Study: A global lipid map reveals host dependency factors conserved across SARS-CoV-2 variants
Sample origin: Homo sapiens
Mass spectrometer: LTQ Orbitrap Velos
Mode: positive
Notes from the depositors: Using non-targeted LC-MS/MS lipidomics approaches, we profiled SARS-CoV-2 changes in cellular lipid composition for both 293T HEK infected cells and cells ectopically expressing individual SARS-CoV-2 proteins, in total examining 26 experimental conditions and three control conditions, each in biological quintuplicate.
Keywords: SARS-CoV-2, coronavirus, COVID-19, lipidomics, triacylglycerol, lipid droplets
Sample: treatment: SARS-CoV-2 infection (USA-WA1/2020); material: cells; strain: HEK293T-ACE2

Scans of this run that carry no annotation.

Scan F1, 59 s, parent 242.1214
242.1213	100
190.7862	1
112.9397	1
101.9458	1

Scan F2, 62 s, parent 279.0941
279.0941	100
177.0034	4
164.9307	3
166.9479	3
174.0206	3
276.9344	3
251.0083	3
193.0594	3
124.9784	3
139.8521	2

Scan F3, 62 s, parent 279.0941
261.1002	100
205.0784	51
233.1973	28
164.8614	25
148.9371	23
218.9462	22
133.1503	12
195.0460	11
144.9866	10
222.8290	8
125.1686	8
262.2018	8
121.0183	7
234.2005	6

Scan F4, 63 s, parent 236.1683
104.1416	100
218.1385	22
194.9075	16
171.1004	10
219.1357	10
194.0602	9
208.2552	7
201.1702	6
159.1429	4
86.0539	4
119.1238	3
188.1246	2
178.1662	2

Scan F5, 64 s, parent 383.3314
327.1649	100
365.3755	68
291.2001	42
163.1697	21
323.0593	13
285.0160	10
215.1794	8
295.2193	8
161.1116	8
177.1313	7
142.9837	7
253.1945	7
328.2008	6
257.2815	6

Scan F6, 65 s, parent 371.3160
259.1310	100
129.0127	61
147.0804	37
241.2148	22
265.2186	21
158.9563	19
309.2720	12
283.1212	12
354.2926	12
111.0405	9
310.9754	6
275.3403	6
325.0502	5
315.2991	5

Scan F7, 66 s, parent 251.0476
233.1229	100
215.2275	50
175.1707	24
149.1132	24
223.2540	23
111.1203	22
151.0850	22
173.1259	22
168.1438	22
113.1138	20
159.1411	19
219.7665	19
189.0915	15
234.1388	15

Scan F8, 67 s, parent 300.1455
282.1642	100
283.2099	78
128.0241	51
258.1266	41
226.9465	28
240.9221	26
254.2236	24
123.9879	24
159.0906	16
255.9335	13
271.2358	12
265.1870	11
184.1222	11
186.0547	10

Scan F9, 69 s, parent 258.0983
258.0970	100
156.9875	1
93.9733	1

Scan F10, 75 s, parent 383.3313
247.1408	100
365.1371	49
327.1049	24
366.1279	22
163.1931	21
291.2940	18
279.1629	11
191.2226	10
239.1060	9
326.1719	9
177.1321	8
325.0507	7
185.1215	7
149.0605	6

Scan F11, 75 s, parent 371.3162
259.0476	100
128.9723	45
146.9984	36
241.0739	29
159.0052	26
111.0181	20
353.0639	15
283.3023	13
309.1948	10
313.0477	9
363.2258	7
328.1302	6
315.0635	6
354.2150	5

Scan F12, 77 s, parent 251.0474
233.1305	100
205.1590	30
130.8989	21
193.0813	21
223.0717	19
173.1450	18
136.9766	17
165.1779	16
123.0996	14
215.2146	13
191.1246	11
161.9279	10
119.0243	8
195.0514	7

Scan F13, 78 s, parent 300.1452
283.1731	100
282.2002	37
254.2728	14
256.2845	12
243.2220	11
123.9531	10
223.2068	9
215.1028	9
127.9723	8
206.1784	8
225.2229	8
164.0123	8
241.0209	7
150.9268	6

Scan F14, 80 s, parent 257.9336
257.9338	100
171.8459	36
168.0957	33
240.7831	31
91.0109	31
194.0365	29
172.9254	29

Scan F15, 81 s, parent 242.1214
225.1304	100
200.9304	53
224.1461	32
206.8972	21
189.1822	15
183.0940	12
182.1158	10
200.0505	8
156.9759	3

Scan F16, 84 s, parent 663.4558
608.4373	100
552.4480	17
607.5529	12
551.5626	9
606.6057	4
481.2534	3

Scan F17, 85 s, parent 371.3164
259.1314	100
128.9646	45
241.1531	35
147.0903	33
158.9819	16
354.3679	14
353.4363	12
111.0273	8
309.2927	8
329.1005	7
311.0443	7
279.1487	5
177.1624	5
312.8365	4

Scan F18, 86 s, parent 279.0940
261.1535	100
205.0403	75
251.2482	26
219.0241	18
164.9141	18
187.0041	14
223.2109	13
243.2469	13
237.0711	10
219.8880	9
233.1582	9
123.0283	7
133.1681	6
257.7597	6

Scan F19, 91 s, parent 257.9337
257.9334	100
155.8020	47
246.1784	43
206.8331	43
97.1224	42
127.1309	42
215.0299	42
235.1654	40

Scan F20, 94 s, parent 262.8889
245.2934	100
132.0544	38
165.0038	35
221.0975	17
204.0756	14
163.2068	14
83.0467	12
133.1496	10
111.0235	9
145.0794	8
221.9101	7
189.2110	6
113.0444	5
199.0306	3

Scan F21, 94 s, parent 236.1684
104.0780	100
218.1686	35
194.9693	18
194.0251	16
171.1900	16
159.0667	13
104.9441	6
193.0001	4
189.0267	3
201.0713	3
218.9523	2
191.0695	2
119.0971	2

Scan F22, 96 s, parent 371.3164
259.1779	100
128.9550	51
241.1229	42
147.1031	31
353.3549	23
158.8857	20
309.3387	14
311.0312	10
283.2970	9
111.0866	9
315.2092	9
312.9435	7
354.1817	7
277.0078	6

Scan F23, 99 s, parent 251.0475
233.2280	100
175.1693	37
205.2159	37
191.1472	32
173.2198	30
153.0987	17
117.0272	14
208.1428	12
165.1100	10
234.8942	10
191.9276	10
181.2298	8
223.1065	6
195.0962	6

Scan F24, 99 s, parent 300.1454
282.2056	100
283.1502	99
164.8224	15
254.1975	14
241.0025	13
247.1673	10
238.2482	10
163.9337	8
171.0071	6
117.9185	6
158.9425	5
265.2859	5
268.1301	5
239.9698	5

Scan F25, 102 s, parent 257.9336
257.9351	100
235.0896	38
220.8109	32

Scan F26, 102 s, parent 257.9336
241.1877	100
226.0042	70
172.9015	38
169.1671	26
120.0981	13
127.1299	12
74.1018	12
214.1012	9
140.1492	9
201.1455	7
197.0853	5
106.1367	4

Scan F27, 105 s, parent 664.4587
608.4146	100
552.3527	20
607.4642	20
551.5186	6
606.3915	3
609.3983	2

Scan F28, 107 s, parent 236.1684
104.0673	100
218.2197	34
171.1553	27
191.1692	12
133.1035	10
195.1437	8
194.0924	8
208.2251	5
118.1396	3
173.0219	3
190.0066	2
56.0853	2
93.9588	2

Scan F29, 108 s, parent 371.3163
259.0018	100
146.9997	50
129.0048	45
241.0284	39
158.9760	27
353.0421	21
309.2889	19
311.0865	19
265.2377	16
283.2812	10
277.0624	10
314.0452	9
111.0876	8
213.2347	7

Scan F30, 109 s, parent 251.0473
192.9505	100
117.0992	46
108.1132	31
159.1176	31
223.1992	21
187.1989	16
99.1311	16
157.1711	14
149.1503	14
222.0568	13
181.1726	12
177.1209	12
175.1360	11
224.0600	10

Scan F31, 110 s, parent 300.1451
283.1431	100
282.2569	57
241.2371	14
153.0529	14
242.2727	11
123.1278	11
126.0850	11
239.2621	9
131.0812	7
200.0916	7
165.0003	6
254.2798	6
272.3392	6
265.3307	6

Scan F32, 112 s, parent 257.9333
257.9337	100
242.2033	29
137.8999	27
106.0654	25
154.1351	24
110.8630	23
161.1018	23

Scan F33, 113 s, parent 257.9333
241.1070	100
216.1433	57
198.0678	55
239.1744	45
240.2199	40
164.0536	36
108.0176	32
88.0545	30
226.0876	29
216.9923	29
95.0983	27
198.9610	24
229.8073	20
143.0611	16

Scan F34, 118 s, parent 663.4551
608.3956	100
607.6360	33
552.3675	15
551.2676	7
651.4289	4
609.4326	3
647.1034	2

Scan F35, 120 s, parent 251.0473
233.1436	100
193.0710	54
223.1374	38
209.9236	26
159.1805	25
108.9799	18
179.0843	16
175.1110	14
153.1680	14
233.7862	13
123.0878	12
169.1443	10
181.1858	9
209.1873	9

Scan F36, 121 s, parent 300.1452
283.1726	100
282.1622	85
254.1704	31
158.8629	30
241.0291	26
195.1512	16
200.2117	14
243.1075	13
183.1528	13
123.9970	12
256.1625	10
253.2767	10
135.1230	9
221.8344	9

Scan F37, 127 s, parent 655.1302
643.4409	100
638.0012	74
642.3121	59
637.2104	40
644.0938	7
634.6147	5
641.6731	5
613.8259	5
629.1729	5
646.9458	4
631.9283	3
638.9944	3
640.1366	3
549.6840	3

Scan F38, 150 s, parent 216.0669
127.9252	100
85.1022	35
184.0485	14
154.1729	9

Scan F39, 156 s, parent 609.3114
609.3060	100
592.3464	50
600.4134	36
591.3222	23
556.5929	3
578.6037	3
547.5875	2
177.0131	1
481.5842	1

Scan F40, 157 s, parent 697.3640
679.4615	100
680.4274	82
688.2924	14
688.9722	10
678.6201	10
666.9980	5
569.5316	4
635.9991	4
644.9124	4

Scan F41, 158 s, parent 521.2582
504.2955	100
503.2759	63
512.4022	25

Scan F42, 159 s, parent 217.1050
217.1052	100
128.0143	1

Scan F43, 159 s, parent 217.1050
128.0524	100
155.0958	35
129.0085	35
85.0659	25
111.0976	19
156.0903	16
173.1311	8
185.0045	2

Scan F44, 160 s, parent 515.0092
186.9959	100
268.9991	44
104.9925	33

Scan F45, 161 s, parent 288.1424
182.0611	100
199.9980	87
226.0984	79
270.0897	35
186.9760	19
271.1359	17
178.1476	12
243.2047	10
252.0649	8
155.9621	8
182.9429	8
206.0896	8
233.9949	7
230.2513	6

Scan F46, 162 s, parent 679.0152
268.9989	100
186.9957	40
104.9923	8

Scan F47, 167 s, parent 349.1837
340.1371	100
340.7926	93
331.3136	92
250.1855	72
267.1568	35
217.1419	30
296.2869	30
317.2592	29
147.0713	25
133.1485	21
319.2647	21
252.2112	20
274.1464	20
243.1463	20

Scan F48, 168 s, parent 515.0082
186.9958	100
268.9991	52
104.9924	30

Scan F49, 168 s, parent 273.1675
255.1611	100
184.9040	99
176.1163	60
184.0373	50
148.0258	39
167.0528	35
127.8536	25
237.0379	24
245.2427	23
172.9516	20
241.0677	20
215.0088	19
171.0901	18
227.0633	18

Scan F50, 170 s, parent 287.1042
182.0530	100
227.0544	40
269.1042	35
151.1100	34
187.0670	23
199.9420	21
181.1824	20
255.1862	17
156.9351	16
159.1039	12
196.2337	12
242.0484	12
155.9766	12
167.0781	11

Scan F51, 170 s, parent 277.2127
178.0539	100
100.0797	64
245.0078	11
259.2493	5
235.1241	3
231.0436	2

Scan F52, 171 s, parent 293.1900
128.9536	100
261.0131	49
172.9909	6

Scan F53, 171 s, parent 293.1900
260.9867	100
128.8615	88
193.9993	66
275.1348	40
101.1141	15
229.1125	12
177.0729	7
172.9235	5
257.1620	4
261.9789	4
187.0418	4
237.1587	4
203.1382	4
205.9904	3

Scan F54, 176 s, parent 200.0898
183.2097	100
171.1017	57
182.1493	56
139.0684	31
138.0808	29
158.1805	21
156.1537	16
118.1243	14
159.0444	10
154.2021	10
168.1914	9
140.1172	8
117.0458	7
131.0211	6

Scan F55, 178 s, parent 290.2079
183.9689	100
186.1492	15
181.9725	9
208.1333	7
182.9752	5
220.2283	2
179.8201	2
113.8653	2
116.8495	2

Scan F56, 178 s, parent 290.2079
183.9764	100
272.1271	89
202.0309	51
273.2801	46
186.1975	37
255.1977	23
208.0650	17
228.2149	15
258.0880	12
200.8917	12
191.9349	12
245.1404	10
244.0851	9
254.1884	9

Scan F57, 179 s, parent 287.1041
269.1190	100
182.0149	97
225.1129	31
156.0547	23
181.1105	19
243.1708	17
200.0093	17
242.0043	16
241.0851	14
224.0800	13
179.9205	11
228.7774	10
245.1536	10
227.1572	9

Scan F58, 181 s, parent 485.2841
254.0963	100
468.1528	35
467.1709	11
473.9854	10
171.0335	9
476.5445	9
453.1762	8
351.0984	6
354.0574	6
379.2233	5
321.1729	4
151.1349	4
386.1678	4
383.3023	4

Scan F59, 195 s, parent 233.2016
107.0541	100
107.9997	46
116.0807	33
171.0585	23
215.1587	20
175.9092	19
173.1558	17
89.0854	13
174.9973	10
151.0122	9
205.1248	9
170.0906	5
90.1156	4
216.1672	4

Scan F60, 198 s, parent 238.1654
88.9352	100
221.1903	97
112.1373	75
220.2601	68
181.1989	65
168.1839	61
149.9913	56
88.0151	55
156.1599	47
85.1056	38
138.0828	26
105.1360	18
136.0693	15
139.1641	15

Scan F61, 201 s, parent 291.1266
217.0025	100
235.0299	65
259.0755	45
273.0438	44
185.0002	37
241.1391	3
189.0363	2
203.0362	2

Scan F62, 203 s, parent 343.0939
260.9972	100
201.1299	64
325.2241	54
243.1115	26
281.1524	23
282.2452	21
285.0935	15
199.2199	14
309.3303	13
283.1483	10
324.2430	10
298.2978	7
299.3026	7
277.3209	7

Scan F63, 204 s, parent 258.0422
196.0054	100
258.0422	41
195.0132	14
194.0100	7
169.9900	2

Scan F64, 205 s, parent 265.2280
192.0845	100
176.1221	55
220.1218	36
177.1206	19
183.0973	11

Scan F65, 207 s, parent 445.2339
427.2526	100
426.1539	62
387.2173	47
360.3578	43
385.2589	40
359.3048	39
437.0377	38
339.1848	34
428.3070	33
382.2403	32
409.4343	32
341.1493	31
389.4669	24
338.1778	23

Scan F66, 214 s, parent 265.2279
192.1147	100
176.1090	54
220.1822	39
177.1311	20
183.1006	10
247.2066	9
206.2443	5
131.0882	2

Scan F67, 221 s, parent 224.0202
177.9968	100
177.2057	35
206.0874	26
142.0942	14
164.0231	10
190.0602	7
125.0295	7
153.1505	5
105.0241	5
139.0744	5
167.0103	5
205.1230	4
168.1183	3
154.1547	3

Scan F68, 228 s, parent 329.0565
98.9844	100
311.2060	34
174.9921	18
176.9889	16
293.1930	13
147.0837	13
295.2094	7
322.8466	6
97.0150	5
264.1356	5
201.0194	5

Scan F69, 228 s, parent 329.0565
311.1523	100
270.9583	51
252.9002	43
250.9721	21
269.7640	6
174.9593	6
297.1673	5
293.2519	5
283.2212	3
255.1840	3
312.1466	2
277.2589	2
301.1379	2

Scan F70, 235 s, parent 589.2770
571.5097	100
577.3458	63
570.5740	14
572.4671	12
524.6939	10
383.3266	9
580.2838	8
273.2028	8
347.3082	7
485.1892	6
391.3889	6
529.4030	5
580.9248	5
532.7491	5

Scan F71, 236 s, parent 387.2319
281.1436	100
369.2488	30
105.1079	10
299.1420	9
325.3444	9
253.2469	7
329.2592	6
331.3672	6
263.2049	5
227.2812	4
275.1743	4
305.0696	4
351.4355	4
245.2646	4

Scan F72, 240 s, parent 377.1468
319.0939	100
291.0992	52
182.0101	23
168.1389	20
210.0055	16
251.0492	13
149.0604	12
293.1850	7
198.0973	6
185.0501	6
322.1730	6
302.1866	6
341.9580	6
234.2708	6

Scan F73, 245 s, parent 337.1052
319.2089	100
318.1366	61
238.0921	29
277.2244	22
235.2162	22
301.2994	20
291.1586	18
170.1201	16
154.1926	15
276.2081	15
320.0348	13
237.2148	13
273.2187	12
231.1367	11

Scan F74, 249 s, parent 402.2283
88.1080	100
384.2685	68
385.2673	65
329.1534	26
296.2031	21
356.3746	21
342.2437	15
339.2798	14
314.3030	14
366.2708	13
320.0396	13
317.3326	12
194.1878	12
370.0456	10

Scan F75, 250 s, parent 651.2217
633.2741	100
593.0443	91
634.1806	75
337.0764	57
639.8925	25
642.4036	20
638.4687	14
615.1309	12
250.2285	11
589.4689	10
267.3214	10
199.1992	9
227.0968	9
578.9250	8

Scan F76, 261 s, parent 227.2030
227.2026	100
183.0131	28
182.0099	3
167.9894	2
100.1124	2
101.1158	2
166.9867	1

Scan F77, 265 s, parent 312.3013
142.9391	100
294.1860	26
271.7236	14
257.0948	14
108.1295	14
119.9841	13
158.8826	13
205.1057	13
181.9660	13
107.1361	12

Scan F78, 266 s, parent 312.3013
294.2799	100
295.1768	35
284.2844	15
270.2247	15
277.1931	11
230.1755	10
252.2664	9
207.1776	9
142.9945	7
183.2345	6
198.2000	6
254.2077	5
268.2705	4
266.1681	3

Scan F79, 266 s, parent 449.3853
225.1425	100
343.1058	23
432.2079	23
431.1830	15
417.3000	6
387.2008	5
391.3202	5
282.0612	5
355.1936	4
311.1349	4
375.1707	3
361.1839	3
367.0138	2
440.2094	2

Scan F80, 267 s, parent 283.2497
266.2846	100
248.2244	49
265.1754	28
116.0979	9
241.1937	6
177.1408	5
213.2562	5
227.2657	4
223.2513	3
109.1358	3
133.1279	3
199.1416	3
150.0729	3
198.1894	3

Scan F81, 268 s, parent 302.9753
302.9756	100
166.9863	46
197.9506	7
105.0700	3
198.9583	2
198.0595	1
224.1153	1
257.2271	1

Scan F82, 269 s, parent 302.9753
285.1959	100
257.1890	83
72.0752	46
284.3557	37
198.1177	26
224.1247	22
256.2421	17
193.1016	13
179.0818	13
189.1100	11
267.2250	10
247.2318	9
275.1758	8
173.1970	8

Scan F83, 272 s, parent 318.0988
318.1018	100
119.9939	48
273.1062	39
273.0422	6
183.1749	4
113.8508	3
211.7603	3
301.0129	2
220.2401	2
93.9598	2
310.2669	2
199.1698	2
254.8034	2
95.9232	2

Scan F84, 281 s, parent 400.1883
291.1165	100
382.2769	41
299.3458	28
301.1669	17
300.2043	16
318.2087	10
359.2603	10
364.2649	8
391.2973	8
298.6941	8
381.1425	7
338.1748	7
199.0587	6
383.3278	5

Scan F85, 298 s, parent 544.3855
533.0243	100
227.1189	24
527.3156	6
535.2037	4

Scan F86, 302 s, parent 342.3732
260.9565	100
324.2523	56
266.2708	43
282.1664	29
268.1674	21
310.2370	20
325.2275	19
306.3536	9
240.1512	8
300.1814	8
285.2383	8
200.1431	8
233.9909	7
281.2641	7

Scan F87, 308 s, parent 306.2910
250.2339	100
207.1898	74
288.2081	65
125.1511	62
278.3194	52
275.1233	46
289.2025	30
260.3064	30
224.2138	22
265.0469	19
223.2586	19
270.3331	18
264.2576	13
247.0855	12

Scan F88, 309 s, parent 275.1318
173.0106	100
215.0399	65
242.9540	33
200.8856	28

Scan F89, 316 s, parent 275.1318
173.0350	100
215.0600	82
243.0596	33
200.9846	27
257.3230	4
107.1194	2

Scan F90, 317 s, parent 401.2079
383.2634	100
343.1183	32
365.3815	23
299.1219	19
384.1973	15
313.1900	14
373.1244	13
340.9952	13
259.1710	10
355.2405	10
234.1306	9
357.1586	8
217.2147	8
268.0834	8

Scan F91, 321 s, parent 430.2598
412.2551	100
324.2930	30
311.1328	30
413.3155	27
371.9481	25
370.0482	23
260.1579	17
309.2542	17
303.2212	15
263.1162	15
262.2525	14
331.3415	14
312.2339	14
326.1551	12
